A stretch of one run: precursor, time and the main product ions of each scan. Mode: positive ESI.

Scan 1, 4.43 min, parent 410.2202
strong (>30%): 229.1265 343.1609
medium (5-30%): 114.0657 116.0684 180.1001 184.1068 269.1276 344.1665 345.1635
weak (<5%): 113.0546 121.0997 123.0421 166.0894 185.1115 206.0833 230.1273 231.1379 354.2755

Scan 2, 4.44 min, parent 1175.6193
strong (>30%): 591.3149
medium (5-30%): 592.3176 593.3247 594.3340
weak (<5%): 177.0510 541.2162 589.2934 589.3264 595.3332 613.3016 992.9828

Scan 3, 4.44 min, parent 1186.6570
strong (>30%): 591.3147 592.3167 593.3236
medium (5-30%): 594.3294
weak (<5%): 343.1647 595.3358 596.3475

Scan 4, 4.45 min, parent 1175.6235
strong (>30%): 591.3148 592.3137
medium (5-30%): 593.3300
weak (<5%): 289.0846 401.1123 417.1566 437.1613 546.1923 587.2935 589.3087 594.3337 595.3342 596.3458 613.3046 616.3088 622.3349 972.9558 1125.5054

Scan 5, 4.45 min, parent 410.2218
strong (>30%): 229.1261 343.1626
medium (5-30%): 114.0667 116.0718 203.1107 230.1301 344.1703
weak (<5%): 81.0739 138.0885 167.0863 180.0971 184.0998 249.1525 250.1480 253.1155 288.0782 301.1662 410.2273

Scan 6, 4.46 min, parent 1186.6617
strong (>30%): 591.3188 592.3216 593.3323
medium (5-30%): 594.3325 595.3506
weak (<5%): 467.2315 596.3636

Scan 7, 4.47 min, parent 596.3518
strong (>30%): 343.1628 344.1687 345.1737 470.2615
medium (5-30%): 346.1767 468.2459 469.2509 471.2646 593.3311 594.3361 596.3513
weak (<5%): 126.0904 166.0855 180.1004 271.1403 285.1583 347.1772 472.2706

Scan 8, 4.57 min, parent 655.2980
strong (>30%): 358.1498 359.1588 482.2240
medium (5-30%): 138.0495 204.0844 303.1701 330.1578 345.1428 346.1431 356.1343 357.1267 360.1610 361.1649 483.2308
weak (<5%): 166.1256 233.1599 240.0742 413.1544

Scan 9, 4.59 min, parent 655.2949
strong (>30%): 358.1531 359.1576
medium (5-30%): 138.0555 204.0860 272.0964 299.1324 329.1477 331.1585 345.1444 346.1461 353.1928 357.1418 360.1614 414.1618 457.1714 482.2245 483.2274 655.3023

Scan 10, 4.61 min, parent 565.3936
strong (>30%): 565.3911
medium (5-30%): 125.0946 151.0768 159.0813 166.0824 175.1169 180.1017 185.0934 245.1012 343.1631 547.3764 563.3591
weak (<5%): 120.0798 156.0685 206.1623 213.1248 337.2467 423.1249

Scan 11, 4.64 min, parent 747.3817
strong (>30%): 180.1010 303.1689 320.1344
medium (5-30%): 86.0949 116.0719 165.1279 179.0794 271.1076 273.2236 304.1719 395.1210 427.1226 445.2160 458.2148 471.2574 496.1944 590.2985 615.2938

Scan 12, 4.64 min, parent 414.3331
strong (>30%): 396.3203 414.3305
medium (5-30%): 124.0790 127.0896 159.1150 161.1301 167.0913 179.1458 210.0969 213.1266 239.1499 257.1157 273.2190 288.1229 290.0983 397.3279 398.3351 412.3191

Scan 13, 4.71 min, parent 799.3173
strong (>30%): 343.1647 591.3116 592.3196
medium (5-30%): 168.0642 211.1035 277.2137 297.1529 301.1493 303.1713 311.2046 404.1234 467.2307 474.2173 509.1526 510.1620 593.3235 594.2951 696.3111

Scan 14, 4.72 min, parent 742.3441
strong (>30%): 742.3375
medium (5-30%): 148.0780 159.0880 180.1010 229.1555 273.1593 301.1547 303.1649 331.1040 393.2220 401.1746 415.1889 452.1768 494.1837 495.2001 537.2755 617.2543 618.2669

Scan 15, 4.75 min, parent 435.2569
strong (>30%): 179.1161 207.1120
medium (5-30%): 112.0774 116.0688 139.1126 151.0713 151.1214 174.0912 208.1122 211.0916 212.0791 227.1803 229.1533 292.1980 312.1210 320.1545 414.3268 415.3337

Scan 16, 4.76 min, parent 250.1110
strong (>30%): 134.0447 182.0464
medium (5-30%): 107.0346 115.0533 135.0459 149.9974 152.0527 165.0203 167.0278 183.0506
weak (<5%): 93.0322 95.0820 109.0433 110.0450 122.0761 146.0488 176.0499 194.0443

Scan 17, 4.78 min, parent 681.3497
strong (>30%): 192.0979 266.0990 271.0598 273.0750 343.1583
medium (5-30%): 180.1009 189.0497 215.1415 249.0965 274.1465 301.1542 303.1680 317.1879 355.2658 389.1703 395.1590 413.1705 429.1687

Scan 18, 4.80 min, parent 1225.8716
strong (>30%): 373.2703 391.2802 817.5789
medium (5-30%): 355.2594 356.2637 374.2730 392.2846 799.5688 800.5716 818.5833 819.5873
weak (<5%): 357.2682 375.2773 409.2951 781.5586 782.5624 801.5793 820.5812

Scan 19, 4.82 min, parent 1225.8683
strong (>30%): 373.2707 391.2815 817.5792
medium (5-30%): 355.2604 356.2633 374.2746 392.2846 799.5688 800.5742 818.5830 819.5869
weak (<5%): 375.2768 409.2904 781.5615 782.5568 801.5768 815.5648 820.5933

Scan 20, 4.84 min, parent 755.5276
strong (>30%): 275.1995 293.2099 311.2175
medium (5-30%): 131.0817 207.1116 257.1832 271.0526 289.1786 294.2081 305.0885 312.2264 342.1583 347.2405 351.2167 373.2742 444.1709 591.3068 674.3121

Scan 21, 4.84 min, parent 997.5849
strong (>30%): 589.2971 590.3047 591.3151
medium (5-30%): 464.2119 587.2898 592.3156
weak (<5%): 186.0867 301.1478 303.1672 373.2742 465.2175 466.2185 467.2353 588.2764 590.2136 592.2269 593.3237 957.4565

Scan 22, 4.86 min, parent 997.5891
strong (>30%): 589.2977 590.3017 591.3138
medium (5-30%): 592.3079
weak (<5%): 160.1040 229.1584 370.1942 381.1226 464.2178 465.2120 466.2210 473.2872 573.3377 587.2883 588.2823 593.3255 594.3430 611.2857

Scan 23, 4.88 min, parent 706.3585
strong (>30%): 303.0832 458.2019 459.2113 706.3540
medium (5-30%): 118.0843 123.0795 180.1034 343.1678 460.2073 524.2794 582.2762 584.2834 591.3299 592.3177
weak (<5%): 111.0839 272.1393 344.1755 424.2042

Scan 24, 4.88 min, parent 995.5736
strong (>30%): 589.3029 590.3073
medium (5-30%): 591.3204 592.3251
weak (<5%): 407.2738 464.2097 465.2184 466.2251 513.1896 587.2953 593.3277 694.2635 707.2792

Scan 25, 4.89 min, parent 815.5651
strong (>30%): 353.2473 355.2616 371.2575 373.2719 389.2669 390.2720 407.2796
medium (5-30%): 335.2345 337.2499 354.2410 356.2646 372.2586 374.2752 391.2777 408.2841 589.3016
weak (<5%): 387.2516 591.3029

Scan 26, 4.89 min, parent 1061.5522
strong (>30%): 589.3014 590.3075
medium (5-30%): 591.3127 592.3334 611.2845
weak (<5%): 144.1108 217.1867 301.1611 302.1678 373.2681 441.1837 464.2209 466.2653 629.3018 651.2670 674.1917 705.4154 1057.4336

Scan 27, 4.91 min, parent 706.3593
strong (>30%): 303.0833 458.2040 591.3174 706.3591
medium (5-30%): 89.0597 213.1528 299.1361 301.0697 301.1521 303.1772 304.0912 343.1573 355.2655 459.2068 466.2384 467.2270 582.2952 592.3220

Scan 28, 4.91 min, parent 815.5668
strong (>30%): 355.2613 371.2509 373.2761 374.2738 389.2642
medium (5-30%): 221.1513 351.2284 353.2427 356.2587 369.2430 371.1464 372.2626 387.2462 388.2569 391.2809 405.2568 407.2774 591.3226

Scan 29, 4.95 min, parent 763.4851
strong (>30%): 430.3293 490.3508 491.3546
medium (5-30%): 431.3347 472.3373 492.3608
weak (<5%): 176.1079 199.1510 273.2194 274.1427 353.2253 357.1763 383.2807 412.3163 413.3255 432.3376 471.2399 591.3463

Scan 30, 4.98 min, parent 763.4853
strong (>30%): 490.3454
medium (5-30%): 135.0883 203.1053 275.1518 291.1716 301.1418 328.1997 334.1255 353.2312 375.1824 378.0726 383.2903 430.3288 460.3160 491.3540 492.3461 492.3974 591.3076

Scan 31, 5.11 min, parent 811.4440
strong (>30%): 353.2429 371.2538 389.2645
medium (5-30%): 245.1506 271.1656 335.2314 354.2465 372.2573 390.2673
weak (<5%): 253.1569 272.1674 297.1811 317.2231 336.2344 355.2551 373.2639 391.2734 407.2781

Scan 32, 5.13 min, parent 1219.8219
strong (>30%): 389.2659 813.5498 814.5535
medium (5-30%): 353.2442 354.2492 371.2549 390.2696 407.2768 408.2801 795.5402 796.5421 815.5571
weak (<5%): 335.2338 372.2588 391.2726 797.5394 816.5577

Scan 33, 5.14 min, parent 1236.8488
strong (>30%): 424.3030 813.5488 830.5775
medium (5-30%): 389.2655 407.2780 425.3057 814.5524 831.5828 832.5837
weak (<5%): 353.2466 354.2522 371.2575 390.2689 408.2831 426.3099 429.2579 815.5578 835.5329

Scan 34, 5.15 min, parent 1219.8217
strong (>30%): 353.2445 389.2659 407.2770 813.5476 814.5499
medium (5-30%): 354.2471 371.2547 372.2607 390.2684 408.2796 795.5373 815.5543
weak (<5%): 335.2351 336.2368 391.2688 409.2837 796.5464 816.5616

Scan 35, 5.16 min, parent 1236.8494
strong (>30%): 407.2749 424.3017
medium (5-30%): 389.2676 408.2793 425.3068 813.5475 814.5554 830.5707 831.5752
weak (<5%): 353.2449 371.2504 390.2733 422.2869 426.3047 429.2612 815.5504 832.5765 835.5233

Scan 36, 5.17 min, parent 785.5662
strong (>30%): 361.2798 379.2928
medium (5-30%): 290.2103 353.2441 358.2824 362.2865 380.2910 398.3374 408.2774
weak (<5%): 155.0429 180.0977 237.1108 277.2105 343.2621 363.2761 365.3199 381.2947 389.2619

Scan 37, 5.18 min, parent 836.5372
strong (>30%): 429.2599
medium (5-30%): 427.2020 427.2430 430.2655 447.2704
weak (<5%): 198.1282 297.1789 306.1615 357.2806 373.2617 398.3393 399.3428 426.2332 428.2485 432.2669 530.2180 591.3134 834.4624

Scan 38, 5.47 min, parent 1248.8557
strong (>30%): 426.3210 427.3213 431.2756 817.5843 818.5848 819.5919 836.6128 839.5600 840.5642
medium (5-30%): 373.2743 374.2711 428.3251 432.2756 820.5889 834.6149 835.6106 837.6104 841.5663

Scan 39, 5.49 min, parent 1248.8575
strong (>30%): 426.3195 427.3243 431.2739 818.5819 819.5844 820.5941 839.5639 840.5683
medium (5-30%): 373.2663 428.3203 429.3244 432.2747 432.3076 817.5826 834.5956 835.6054 836.6153 841.5825

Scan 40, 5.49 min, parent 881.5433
strong (>30%): 355.2600 357.2743 373.2693 374.2759 399.3240 417.3320 418.3363 470.3796 475.3356
medium (5-30%): 245.1418 356.2609 381.3062 400.3357 419.3467 426.3172 435.3395 453.3509 471.3782

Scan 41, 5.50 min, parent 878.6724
strong (>30%): 399.3259 417.3360 418.3422 470.3851
medium (5-30%): 355.2632 373.2722 381.3191 413.3036 419.3440 426.3219 431.3154 435.3477 453.3554 454.3585 468.3720 471.3850 475.3338 861.6381

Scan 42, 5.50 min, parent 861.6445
strong (>30%): 381.3128 399.3235 417.3323
medium (5-30%): 253.1910 355.2664 356.2636 373.2680 374.2726 397.3133 400.3237 415.3119 418.3398 419.3531 426.3180 435.3489 436.3550 467.2421 589.2971

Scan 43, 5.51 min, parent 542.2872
strong (>30%): 162.1131
medium (5-30%): 152.0520 161.0605 163.1152 180.1109 293.1763 339.1698 341.1650 355.2565 483.2173
weak (<5%): 103.0408 174.0879 229.1568 271.2113 290.2273 303.2308 356.2784 542.2895

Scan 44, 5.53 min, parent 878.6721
strong (>30%): 399.3245 417.3325 470.3849
medium (5-30%): 355.2589 373.2775 381.3121 382.3187 400.3268 418.3406 426.3271 432.3115 435.3466 439.2403 453.3594 471.3990 472.3937 475.3430 489.3139

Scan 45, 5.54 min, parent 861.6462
strong (>30%): 355.2621 381.3134 399.3258 417.3333
medium (5-30%): 363.3049 371.2516 373.2725 374.2812 382.3172 400.3276 411.2126 413.3040 414.3082 418.3328 431.3159 432.3177 435.3399 453.3486

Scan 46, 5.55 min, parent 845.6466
strong (>30%): 381.3130 399.3217 417.3337
medium (5-30%): 227.1684 271.1953 299.2390 325.2471 363.3011 369.2558 382.3130 383.3155 397.3008 400.3335 418.3353 419.3503 439.2036 440.2067 453.3496

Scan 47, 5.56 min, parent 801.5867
strong (>30%): 355.2584 373.2696
medium (5-30%): 337.2477 356.2606 371.2583 374.2787 423.3513 424.3636 441.3634
weak (<5%): 141.0132 147.1151 163.0583 202.1649 245.1461 353.2566 367.2003 391.2863 455.1758

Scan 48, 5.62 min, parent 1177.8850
strong (>30%): 357.2780 375.2889 749.5740 785.5958
medium (5-30%): 358.2817 376.2921 750.5754 767.5854 768.5878 786.0972 786.5979 787.6028
weak (<5%): 359.2858 589.4494 589.9493 751.5800 769.5883 787.1036

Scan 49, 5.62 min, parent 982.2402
strong (>30%): 357.2762 375.2871
medium (5-30%): 358.2803 376.2901 749.5693 750.5742 767.5803
weak (<5%): 339.2646 359.2812 377.2934 571.4311 580.4385 580.9397 589.9481 751.5752 768.5832 785.5908 786.5960

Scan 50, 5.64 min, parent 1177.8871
strong (>30%): 357.2765 375.2869 749.5687 785.5903
medium (5-30%): 358.2801 376.2899 750.5719 767.5788 768.5833 786.0935 786.5944 787.5989
weak (<5%): 359.2846 377.2936 589.4442 589.9478 751.5775 769.5875

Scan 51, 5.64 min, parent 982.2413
strong (>30%): 357.2772 375.2884
medium (5-30%): 358.2802 376.2920 749.5709
weak (<5%): 339.2672 359.2828 373.2752 377.2950 580.4379 731.5600 750.5773 751.5751 767.5837 768.5834 769.5849 785.5887 786.5946

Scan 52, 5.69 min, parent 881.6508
strong (>30%): 205.1581 355.2650 373.2711 407.3289 425.3387 426.3410 443.3543 453.3321 471.3430 472.3471
medium (5-30%): 187.1443 189.1636 201.1665 207.1776 219.1733 435.3296 454.3399 489.3468

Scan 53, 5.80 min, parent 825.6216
strong (>30%): 355.2664 381.3140 391.2838 392.2849 399.3272 417.3386
medium (5-30%): 177.0870 356.2669 357.2747 363.3064 373.2683 374.2768 382.3139 389.2660 390.2788 400.3287 418.3316 436.3469

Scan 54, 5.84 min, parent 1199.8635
strong (>30%): 415.2783
medium (5-30%): 416.2805 807.5692 808.5743
weak (<5%): 417.2858 805.5456 809.5771

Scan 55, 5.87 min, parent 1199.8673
strong (>30%): 415.2794 416.2819
medium (5-30%): 413.2646 805.5558 806.5613 807.5699
weak (<5%): 391.2818 414.2657 417.2893 804.5399 808.5743 809.5807

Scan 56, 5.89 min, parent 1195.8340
strong (>30%): 413.2631 415.2784
medium (5-30%): 391.2817 408.3105 414.2646 416.2817 803.5358 804.5421 805.5553 806.5588
weak (<5%): 357.2737 373.2693 392.2854 409.3149 410.3083 417.2871 802.0349 807.5641

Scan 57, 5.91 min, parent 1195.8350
strong (>30%): 413.2666 415.2797
medium (5-30%): 414.2691 416.2859 803.5457 804.5532 805.5597 806.5640
weak (<5%): 357.2715 373.2740 391.2898 392.2871 408.3109 409.3245 417.2871 432.2788 456.3058 807.5762

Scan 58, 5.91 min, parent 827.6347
strong (>30%): 357.2760 373.2702 391.2808 399.3223 417.3337
medium (5-30%): 339.2667 355.2620 356.2635 358.2799 374.2729 375.2841 381.3116 382.3164 392.2873 400.3258 418.3362 435.3436 436.3453

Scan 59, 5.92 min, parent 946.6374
strong (>30%): 520.3392 521.3454 538.3581 556.3586 557.3680
medium (5-30%): 182.0815 183.0815 291.0891 339.2669 522.3486 539.3618 540.3508 553.2610 556.3044 557.3112 558.3505 558.4086 752.4535

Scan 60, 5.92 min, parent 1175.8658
strong (>30%): 357.2796 391.2831
medium (5-30%): 373.2715 374.2670 375.2904 392.2831 393.2879 783.5698
weak (<5%): 139.0800 145.0442 358.2844 376.2908 417.3470 438.2065 766.5728 784.3916 786.5651 863.6358

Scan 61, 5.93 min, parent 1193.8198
strong (>30%): 413.2633 803.5400 804.5424
medium (5-30%): 414.2662 805.5474
weak (<5%): 391.2821 392.2824 415.2728 431.2745 454.2919 806.5584

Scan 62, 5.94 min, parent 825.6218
strong (>30%): 355.2604 373.2711 391.2819
medium (5-30%): 309.2549 310.2567 337.2478 356.2635 357.2738 374.2773 392.2850 399.3226
weak (<5%): 145.1002 338.2562 375.2805 381.3094 393.2877 417.3361 435.2630

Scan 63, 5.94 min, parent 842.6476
strong (>30%): 373.2719 391.2816
medium (5-30%): 309.2556 337.2512 355.2622 356.2660 374.2766 392.2841 413.2650 417.3308 453.2122
weak (<5%): 195.1058 303.1761 310.2605 435.3394 436.3425 452.3687 457.3384

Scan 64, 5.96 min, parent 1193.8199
strong (>30%): 413.2628 803.5393 804.5430
medium (5-30%): 414.2664 805.5451
weak (<5%): 391.2801 392.2939 408.3078 415.2703 431.2711 454.2896 806.5488

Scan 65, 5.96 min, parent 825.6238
strong (>30%): 355.2624 373.2712 391.2818
medium (5-30%): 309.2555 310.2579 337.2502 356.2618 374.2737 392.2830
weak (<5%): 319.2371 357.2815 375.2819 399.3230 417.3383 434.2965 435.1953 436.3370 437.3664

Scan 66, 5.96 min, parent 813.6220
strong (>30%): 285.2408 309.2549 355.2614 373.2713 391.2835
medium (5-30%): 310.2529 337.2479 338.2501 356.2627 374.2757 392.2849 420.1906 421.2048 422.3282 423.3256 425.2065 426.2167 426.2649

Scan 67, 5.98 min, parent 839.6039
strong (>30%): 355.2604 373.2707 374.2746 391.2811
medium (5-30%): 309.2560 310.2548 337.2498 338.2537 356.2592 357.2794 375.2804 392.2832 395.2915 396.2939 413.3023 415.3127 449.2870
weak (<5%): 431.3186

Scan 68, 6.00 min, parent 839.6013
strong (>30%): 355.2574 373.2718 391.2789
medium (5-30%): 309.2556 337.2550 338.2411 356.2663 357.2729 374.2697 375.2797 392.2777 395.2888 396.2930 413.2648 413.3058 431.3100 447.2739 448.2675

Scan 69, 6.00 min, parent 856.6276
strong (>30%): 373.2719 391.2814 392.2837 395.2937 431.3158 466.3521 467.3461
medium (5-30%): 313.2127 355.2648 374.2801 377.2836 396.2937 413.2627 413.3107 432.3155 465.2678 469.3182 471.3051

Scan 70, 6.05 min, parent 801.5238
strong (>30%): 411.2491
medium (5-30%): 412.2528 413.2613 414.2672
weak (<5%): 371.2520 372.2552 373.2733 391.2844 392.2922 393.2957 429.2606

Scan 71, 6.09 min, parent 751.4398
strong (>30%): 437.1915
medium (5-30%): 279.2336 438.1954
weak (<5%): 119.0863 195.1081 209.1493 261.2214 280.2344 297.2334 317.2109 337.2370 338.2389 359.2150 362.2607 373.2737 385.2935 401.3394 439.1966

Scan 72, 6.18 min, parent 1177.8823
strong (>30%): 357.2749 375.2851
medium (5-30%): 358.2783 376.2884 393.2958 785.5850 786.5877
weak (<5%): 339.2657 359.2807 377.2929 394.3007 749.5635 750.5663 767.5737 768.5794 787.5898

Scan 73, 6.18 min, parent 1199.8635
strong (>30%): 415.2801
medium (5-30%): 416.2828 433.2898 434.2938 807.5748 808.5798
weak (<5%): 357.2744 411.2554 413.2604 414.2709 417.2884 435.2950 456.3039 611.9240 785.5932 809.5864

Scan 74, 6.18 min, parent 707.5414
strong (>30%): 279.2309 297.2351
medium (5-30%): 123.1145 133.1047 151.1499 163.1012 195.1374 211.1440 223.1302 223.1711 261.2171 271.1640 280.2327 295.2245 357.2742 358.2821 364.2741 367.2379

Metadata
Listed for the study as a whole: Homo sapiens, Bacteria
Mass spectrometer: Orbitrap Fusion
Preparation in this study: Fecal samples; TMT MS3 quantitative proteomics on Orbitrap Fusion; metabolomics by LC-MS/MS on Bruker Maxis qTOF.
Project: UC Severity Multiomics MSV000082094
Keywords: Ulcerative Colitis, Metaproteomics, Quantitative Proteomics
